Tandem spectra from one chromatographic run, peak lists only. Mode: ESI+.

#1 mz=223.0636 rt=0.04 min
54.041:23 85.074:22 111.102:23 131.987:31 209.013:100

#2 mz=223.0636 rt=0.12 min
57.042:53 63.977:64 83.096:61 107.850:67 129.995:62 150.032:62 209.012:100

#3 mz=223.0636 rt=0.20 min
57.989:50 71.974:51 169.934:56 204.071:47 209.013:100

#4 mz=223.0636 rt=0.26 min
97.988:75 108.967:66 159.095:72 209.012:100

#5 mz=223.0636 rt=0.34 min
57.313:15 61.629:17 61.630:15 64.261:15 72.628:17 73.302:17 80.121:18 85.220:16 135.169:15 173.516:30 173.525:100 177.290:19 209.013:57

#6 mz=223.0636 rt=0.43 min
57.908:43 92.888:40 96.935:42 131.988:54 138.041:43 209.013:100

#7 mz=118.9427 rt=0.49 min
84.960:7 85.964:6 86.957:5 86.993:87 90.910:3 90.948:5 91.055:7 104.046:3 105.003:100 111.991:4

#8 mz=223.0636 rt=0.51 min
62.083:21 79.024:20 84.960:75 209.013:100

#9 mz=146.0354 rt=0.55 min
84.082:17 84.960:68 86.956:5 86.993:39 87.994:6 99.030:20 105.004:50 114.972:5 117.040:100 118.041:6 118.066:4 123.015:4 135.051:33

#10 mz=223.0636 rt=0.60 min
52.553:20 52.605:21 52.702:17 112.489:20 133.759:17 133.792:19 170.130:22 173.526:100 181.741:20 209.012:48

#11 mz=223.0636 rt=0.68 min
51.999:18 110.001:18 130.966:20 209.013:100

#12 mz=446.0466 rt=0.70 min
55.002:5 78.995:5 120.939:5 120.966:57 164.008:100 169.875:5 228.754:6 279.985:8 330.343:6 384.250:5 400.703:6

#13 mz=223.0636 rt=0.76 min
81.932:43 93.988:44 114.006:41 195.872:42 209.013:100

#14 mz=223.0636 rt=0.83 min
130.936:50 146.901:78 209.012:100 220.074:59

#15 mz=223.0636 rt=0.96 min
77.031:83 166.169:68 194.948:70 209.014:100 218.250:66

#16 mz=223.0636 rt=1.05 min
78.067:60 90.033:54 108.859:56 116.003:59 149.024:65 209.013:100

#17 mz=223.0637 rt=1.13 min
76.980:45 92.104:48 162.932:61 183.179:53 209.013:100

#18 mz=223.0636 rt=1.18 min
123.930:27 132.141:28 149.024:31 176.934:29 209.013:100

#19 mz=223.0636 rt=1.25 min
87.098:56 102.092:54 140.069:62 170.830:60 209.013:100

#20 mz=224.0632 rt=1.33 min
75.020:68 87.955:60 139.956:53 188.790:70 200.211:75 209.012:100

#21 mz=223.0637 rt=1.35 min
63.953:96 85.031:85 93.113:86 140.167:87 181.087:96 201.195:100 209.013:97

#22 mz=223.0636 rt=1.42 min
70.034:41 145.133:39 171.996:36 175.864:44 209.012:100 214.150:32

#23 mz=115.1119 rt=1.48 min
65.998:7 81.001:9 90.948:38 91.058:100 95.017:14 96.996:9 108.959:12 112.104:6

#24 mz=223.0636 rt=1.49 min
52.468:18 63.237:21 73.866:21 89.862:19 103.433:19 131.713:23 141.414:19 164.312:25 173.521:100 196.075:25 209.013:39 217.535:23

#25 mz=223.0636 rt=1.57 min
106.092:29 149.878:26 171.108:23 183.824:29 194.801:29 209.013:100

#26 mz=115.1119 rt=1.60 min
81.001:9 87.973:5 90.946:6 90.949:33 91.058:100 92.058:6 92.061:6 95.017:7 96.996:19 108.959:12 109.116:5

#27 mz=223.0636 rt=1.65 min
50.295:19 57.405:21 67.480:22 71.545:20 75.699:19 89.720:21 110.115:19 118.767:21 125.206:23 173.517:46 173.526:100 209.013:43

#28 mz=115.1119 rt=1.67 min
81.001:8 90.948:34 91.058:100 95.016:12 96.878:6 96.996:8

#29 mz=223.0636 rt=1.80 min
61.950:53 85.086:52 110.099:56 129.083:63 135.897:51 149.968:58 204.007:57 209.013:100

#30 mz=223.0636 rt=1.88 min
89.925:20 90.876:22 91.058:26 97.077:23 143.930:22 209.013:100

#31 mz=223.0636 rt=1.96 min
50.999:62 51.905:65 58.086:69 59.090:72 78.931:67 209.013:100

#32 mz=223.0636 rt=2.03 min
53.048:18 69.601:20 84.729:16 160.700:18 162.646:18 163.999:19 173.518:98 173.527:100 209.013:78

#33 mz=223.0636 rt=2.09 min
52.027:57 62.893:64 160.013:71 166.908:60 209.013:100

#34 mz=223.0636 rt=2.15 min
50.012:20 167.079:22 209.013:100 211.915:21

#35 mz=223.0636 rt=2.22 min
60.088:25 68.067:32 74.932:32 166.115:33 209.013:100

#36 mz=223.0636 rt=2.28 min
92.875:61 93.084:57 104.862:73 209.013:100

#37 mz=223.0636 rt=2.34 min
91.058:26 117.990:23 149.024:26 209.013:100

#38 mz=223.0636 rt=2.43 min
143.901:48 208.948:50 209.013:100 214.873:50

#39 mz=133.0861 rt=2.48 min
86.097:40 90.948:100 105.004:11 105.071:36 106.055:5 108.959:36 123.015:6

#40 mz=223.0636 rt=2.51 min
61.795:27 62.772:23 64.147:24 75.174:28 83.644:27 90.525:25 97.287:25 103.173:26 112.604:28 173.414:26 173.524:100 183.990:26 203.263:28 209.012:77 209.070:28

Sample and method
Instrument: Thermo Fusion
This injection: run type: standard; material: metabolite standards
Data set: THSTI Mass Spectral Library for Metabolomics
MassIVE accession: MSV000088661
